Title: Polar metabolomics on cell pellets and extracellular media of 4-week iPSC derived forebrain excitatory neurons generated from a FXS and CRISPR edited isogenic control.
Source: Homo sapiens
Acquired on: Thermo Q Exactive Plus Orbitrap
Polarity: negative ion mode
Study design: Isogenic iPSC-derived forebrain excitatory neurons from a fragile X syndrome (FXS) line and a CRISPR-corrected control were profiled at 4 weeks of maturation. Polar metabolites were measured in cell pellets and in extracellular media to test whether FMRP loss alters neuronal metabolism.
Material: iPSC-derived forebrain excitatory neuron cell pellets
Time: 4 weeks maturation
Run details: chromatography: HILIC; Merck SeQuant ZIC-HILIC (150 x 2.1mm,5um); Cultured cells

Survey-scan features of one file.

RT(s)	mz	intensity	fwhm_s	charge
80	228.100	1.2e5	4	-
80	254.069	1.2e5	4	-
80	310.143	1.2e5	4	-
80	170.996	1.2e5	6	-
80	252.090	1.2e5	9	-
80	243.089	1.2e5	6	-
80	287.127	1.2e5	4	-
80	306.111	1.1e5	6	1
80	258.111	1.1e5	4	-
80	154.946	1.0e5	25	-
80	289.106	1.0e5	4	-
80	295.106	9.6e4	6	-
80	224.069	9.6e4	4	-
85	241.084	7.1e5	4	-
85	230.105	7.1e5	6	-
85	149.035	6.8e5	7	-
85	97.003	6.7e5	7	-
85	226.073	6.7e5	4	-
85	185.046	6.5e5	10	-
85	148.062	6.4e5	7	-
85	203.057	6.1e5	9	-
85	121.027	6.0e5	7	-
85	227.105	5.7e5	4	-
85	242.105	5.7e5	8	-
85	170.046	5.6e5	7	-
85	172.070	5.6e5	10	-
85	190.062	5.5e5	7	-
85	189.041	5.5e5	7	-
85	218.068	5.5e5	7	-
85	218.104	5.4e5	10	-
85	212.057	5.4e5	7	-
85	197.083	5.4e5	6	-
85	201.089	5.4e5	7	-
85	144.019	5.3e5	9	-
85	106.043	5.3e5	4	-
85	104.024	5.3e5	7	-
85	146.046	5.2e5	7	-
85	119.048	5.1e5	4	-
85	251.105	5.1e5	6	-
85	223.074	5.0e5	6	-
85	217.073	4.9e5	7	-
85	119.035	4.7e5	9	-
85	257.116	4.6e5	4	-
85	269.116	4.5e5	4	-
85	253.085	4.5e5	6	-
85	160.070	4.5e5	7	-
85	119.043	4.4e5	7	-
85	174.041	4.0e5	7	-
85	126.019	4.0e5	9	-
85	167.057	3.8e5	20	-
85	151.070	3.8e5	6	-
85	197.058	3.8e5	7	-
85	207.088	3.8e5	7	-
85	141.030	3.7e5	7	-
85	217.084	3.6e5	6	-
85	120.032	3.5e5	7	-
85	123.038	3.5e5	9	-
85	264.101	3.4e5	6	-
85	192.077	3.4e5	6	-
85	134.059	3.4e5	7	-
85	215.105	3.3e5	7	-
85	178.073	3.3e5	9	-
85	121.003	3.3e5	20	-
85	137.058	3.3e5	4	-
85	176.093	3.3e5	6	-
85	206.068	3.3e5	7	-
85	259.095	3.2e5	4	-
85	231.100	3.2e5	4	-
85	192.088	3.2e5	6	-
85	92.013	3.2e5	9	-
85	189.089	3.2e5	6	-
85	112.003	3.2e5	6	-
85	240.100	3.1e5	4	-
85	139.061	3.0e5	9	-
85	188.082	2.9e5	19	-
85	215.057	2.9e5	10	-
85	182.056	2.9e5	9	-
85	220.084	2.9e5	4	-
85	234.100	2.9e5	3	-
85	164.057	2.9e5	6	-
85	226.084	2.8e5	4	-
85	216.052	2.8e5	9	-
85	258.100	2.8e5	4	-
85	257.080	2.8e5	5	-
85	148.014	2.7e5	6	-
85	179.093	2.7e5	16	-
85	199.081	2.6e5	9	-
85	278.116	2.6e5	10	-
85	127.014	2.6e5	7	-
85	148.070	2.6e5	9	-
85	188.046	2.6e5	6	-
85	207.052	2.6e5	6	-
85	268.096	2.6e5	4	-
85	201.041	2.6e5	9	-
85	198.042	2.6e5	9	-
85	139.014	2.6e5	7	-
85	175.025	2.6e5	9	-
85	242.068	2.5e5	4	-
85	241.121	2.5e5	4	-
85	256.096	2.4e5	5	-
85	167.045	2.4e5	9	-
85	199.098	2.4e5	7	-
85	181.072	2.4e5	7	-
85	110.071	2.3e5	40	-
85	245.079	2.3e5	3	-
85	120.043	2.3e5	7	-
85	217.109	2.3e5	6	-
85	208.062	2.3e5	16	-
85	219.052	2.3e5	7	-
85	250.085	2.2e5	5	-
85	174.086	2.2e5	7	-
85	256.121	2.2e5	3	-
85	171.031	2.2e5	16	-
85	245.116	2.2e5	5	-
85	247.095	2.1e5	4	-
85	205.109	2.1e5	7	-
85	238.074	2.1e5	5	-
85	224.058	2.1e5	4	-
85	233.068	2.1e5	5	-
85	148.087	2.0e5	6	-
85	185.057	1.9e5	7	-
85	235.084	1.9e5	3	-
85	156.031	1.9e5	9	-
85	234.063	1.8e5	4	-
85	265.121	1.8e5	5	-
85	297.111	1.8e5	4	-
85	246.063	1.7e5	4	-
85	283.132	1.7e5	5	-
85	228.100	1.7e5	4	-
85	248.116	1.7e5	6	-
85	242.080	1.6e5	4	-
85	292.132	1.6e5	5	-
85	228.053	1.6e5	6	-
85	254.069	1.6e5	4	-
85	266.080	1.5e5	4	-
85	197.046	1.5e5	7	-
85	272.127	1.5e5	4	-
85	242.116	1.3e5	6	-
85	286.107	1.3e5	6	-
85	223.083	1.2e5	6	-
85	291.112	1.2e5	9	-
85	233.079	1.2e5	4	-
85	224.094	6.0e5	4	-
86	115.029	6.9e5	7	-
86	118.004	6.7e5	9	-
86	182.047	6.2e5	10	-
86	230.068	5.1e5	4	-
86	187.098	3.9e5	7	-
86	244.084	3.8e5	9	-
86	215.068	3.5e5	6	-
86	170.072	3.5e5	9	-
86	282.111	3.4e5	4	-
86	181.051	3.0e5	6	-
86	174.030	3.0e5	7	-
86	253.121	2.9e5	6	-
86	195.067	2.9e5	14	-
86	106.035	2.9e5	6	-
86	238.085	2.8e5	4	-
86	239.069	2.7e5	5	-
86	254.105	2.7e5	6	-
86	103.029	2.2e5	17	-
86	276.101	2.2e5	4	-
86	229.073	2.1e5	4	-
86	236.094	2.0e5	5	-
86	290.116	2.0e5	5	-
86	260.116	2.0e5	5	-
86	185.070	1.9e5	7	-
86	279.100	1.7e5	4	-
86	209.058	1.6e5	6	-
86	151.025	1.4e5	16	-
86	232.120	1.4e5	4	-
86	233.104	1.4e5	6	-
86	272.116	1.3e5	4	-
86	300.122	1.3e5	4	-
86	260.079	1.3e5	4	-
86	229.121	1.2e5	4	-
86	307.143	1.2e5	4	-
86	321.122	1.2e5	4	-
86	268.132	1.2e5	4	-
86	312.122	1.2e5	6	-
86	224.069	1.1e5	4	-
86	323.138	1.1e5	4	-
86	304.132	1.1e5	4	-
86	274.095	1.1e5	4	-
86	243.064	1.1e5	4	-
86	221.058	1.1e5	4	-
86	248.069	1.1e5	4	-
86	266.105	1.1e5	4	-
86	307.106	1.0e5	4	-
86	259.131	9.9e4	4	-
86	303.112	9.7e4	4	-
86	317.127	9.7e4	4	-
86	262.095	9.6e4	6	-
86	245.104	9.5e4	7	-
86	229.109	9.5e4	4	-
86	299.127	9.4e4	4	-
86	337.117	9.1e4	4	-
86	335.138	9.0e4	16	-
89	106.044	2.7e5	7	-
89	121.028	2.3e5	10	-
89	170.996	1.2e5	7	-
90	213.186	1.1e5	7	-
90	220.147	8.1e4	6	-
92	135.044	1.3e5	6	-
92	154.086	9.9e4	6	-
93	100.984	1.3e5	22	-
95	76.987	5.4e5	4	-
95	164.057	2.0e5	7	-
95	217.109	1.9e5	6	-
95	108.027	1.8e5	4	-
95	207.052	1.7e5	6	-
95	168.077	1.7e5	6	-
95	145.015	1.6e5	6	-
95	85.039	1.4e5	10	-
95	137.058	1.3e5	13	-
95	96.019	1.3e5	13	-
95	83.013	1.3e5	27	-
95	211.081	1.3e5	7	-
95	178.098	1.2e5	16	-
95	217.092	1.2e5	7	-
95	246.063	1.1e5	4	-
95	185.057	1.1e5	6	-
95	254.080	1.0e5	4	-
95	229.121	1.0e5	4	-
95	138.019	9.8e4	7	-
95	261.111	9.4e4	6	-
95	136.039	8.8e4	6	-
95	134.043	8.8e4	10	-
95	250.094	8.8e4	4	-
95	209.068	8.4e4	6	-
95	99.008	8.3e4	7	-
96	171.102	1.7e5	33	-
98	121.028	2.8e5	10	-
98	128.932	2.3e5	75	-
98	146.024	1.1e5	12	-
99	91.039	1.2e5	26	-
100	206.046	1.1e5	14	-
100	135.044	9.4e4	6	-
100	102.055	9.3e4	7	-
103	84.019	2.0e5	6	-
103	113.023	1.3e5	26	-
103	126.055	1.2e5	14	-
103	213.186	9.0e4	10	-
105	117.020	6.3e5	9	-
105	162.959	1.8e5	55	-
105	96.032	1.6e5	6	-
105	181.072	1.4e5	6	-
105	188.065	1.2e5	7	-
105	122.043	1.0e5	9	-
105	186.086	1.0e5	7	-
106	212.075	9.8e4	7	-
106	95.979	9.2e4	9	-
108	170.996	1.4e5	17	-
108	135.044	1.1e5	9	-
108	140.034	1.1e5	7	-
109	143.082	1.4e5	12	-
109	148.087	1.0e5	12	-
113	339.200	4.2e5	11	1
113	836.546	2.5e5	6	-
113	96.019	2.0e5	7	-
113	109.998	2.0e5	7	-
113	148.014	1.7e5	10	-
113	421.227	1.2e5	10	-
113	405.769	9.3e4	7	-
114	317.140	2.5e5	8	1
114	485.283	1.6e5	10	1
114	473.283	1.6e5	12	1
115	887.567	6.8e5	9	1
115	810.531	5.4e5	10	1
115	100.003	5.2e5	41	-
115	132.039	4.7e5	10	-
115	838.562	4.7e5	9	1
115	123.030	4.3e5	9	-
115	212.057	4.1e5	9	-
115	119.048	4.1e5	7	-
115	812.546	4.0e5	10	1
115	85.003	3.8e5	11	-
115	106.048	3.5e5	9	-
115	121.027	3.3e5	9	-
115	220.084	3.1e5	7	-
115	215.057	2.9e5	9	-
115	141.020	2.9e5	7	-
115	186.067	2.9e5	9	-
115	106.043	2.9e5	10	-
115	121.003	2.8e5	11	-
115	178.073	2.8e5	9	-
115	123.066	2.8e5	9	-
115	139.014	2.8e5	11	-
115	181.051	2.8e5	9	-
115	176.093	2.8e5	9	-
115	788.546	2.7e5	10	1
115	189.089	2.5e5	7	-
115	206.068	2.5e5	9	-
115	194.057	2.4e5	9	-
115	786.531	2.3e5	10	-
115	840.576	2.3e5	9	-
115	883.536	2.2e5	10	-
115	198.042	2.2e5	6	-
115	175.098	2.1e5	7	-
115	85.039	2.1e5	22	-
115	186.042	2.1e5	16	-
115	192.041	2.0e5	9	-
115	112.998	2.0e5	16	-
115	112.003	2.0e5	13	-
115	859.536	2.0e5	6	-
115	127.014	2.0e5	11	-
115	199.098	2.0e5	14	-
115	137.058	2.0e5	10	-
115	171.031	1.9e5	11	-
115	166.025	1.9e5	7	-
115	164.057	1.9e5	10	-
115	145.015	1.9e5	11	-
115	163.025	1.9e5	10	-
115	106.016	1.9e5	10	-
115	112.014	1.8e5	17	-
115	207.052	1.7e5	9	-
115	174.086	1.7e5	9	-
115	154.025	1.6e5	17	-
115	298.157	1.6e5	9	-
115	108.027	1.6e5	11	-
115	126.055	1.6e5	7	-
115	266.080	1.4e5	9	-
115	309.122	1.4e5	9	-
115	142.050	1.3e5	32	-
115	223.083	1.2e5	6	-
116	766.540	6.6e5	17	1
116	106.036	3.4e5	9	-
116	760.515	2.7e5	9	-
116	768.557	2.6e5	33	-
116	279.160	2.4e5	9	-
116	749.534	2.3e5	7	-
116	72.008	2.2e5	16	-
116	83.032	1.7e5	20	-
116	120.043	1.7e5	9	-
116	151.025	1.6e5	9	-
116	314.247	1.6e5	9	-
116	205.109	1.4e5	19	-
116	268.132	1.1e5	16	-
116	297.244	3.4e5	13	-
116	269.249	1.9e5	10	-
118	750.546	4.9e5	21	1
118	281.249	4.9e5	15	1
118	722.515	4.7e5	11	1
118	313.079	3.6e5	13	1
118	764.524	2.9e5	7	-
118	299.259	2.4e5	10	-
118	716.525	2.3e5	16	-
118	311.296	1.7e5	9	-
118	286.215	1.5e5	7	-
118	228.205	1.3e5	13	-
118	240.059	1.0e5	9	-
118	252.074	9.6e4	11	-
118	242.221	9.4e4	9	-
118	251.202	9.2e4	7	-
118	392.762	9.0e4	4	-
118	369.301	8.9e4	7	-
118	447.135	5.5e5	7	1
118	269.132	3.3e5	7	1
118	562.521	1.1e5	13	1
119	748.530	3.8e5	11	-
119	752.562	2.8e5	30	-
119	253.218	2.0e5	20	-
119	88.039	2.0e5	13	-
119	714.510	1.9e5	7	-
119	297.047	1.4e5	11	-
119	269.213	4.6e5	13	1
119	248.080	2.8e5	16	-
119	564.537	1.6e5	14	1
119	698.514	9.1e4	14	-
119	688.493	8.6e4	17	1
120	239.060	7.1e5	15	-
120	790.525	6.1e5	16	1
120	241.217	5.7e5	13	-
120	846.588	3.1e5	20	1
120	844.573	3.1e5	10	-
120	870.588	3.0e5	10	-
120	842.557	2.7e5	11	-
120	536.506	2.7e5	11	1
120	816.541	2.4e5	7	-
120	724.530	2.3e5	7	-
120	239.202	2.3e5	9	-
120	195.139	2.3e5	9	-
120	225.186	1.9e5	6	-
120	373.046	1.4e5	9	-
120	647.467	1.2e5	21	-
120	287.106	1.0e5	7	-
120	291.161	9.5e4	7	-
120	336.328	9.1e4	10	-
120	243.197	8.0e4	4	-
121	236.096	4.9e5	9	-
121	645.452	3.2e5	20	1
121	251.166	1.1e5	9	-
121	697.481	9.0e4	17	1
122	213.186	4.9e5	13	-
122	223.028	4.0e5	18	-
122	271.228	3.5e5	10	-
122	101.982	2.5e5	10	-
122	233.155	1.9e5	11	-
122	157.086	1.8e5	6	-
122	239.129	1.8e5	16	-
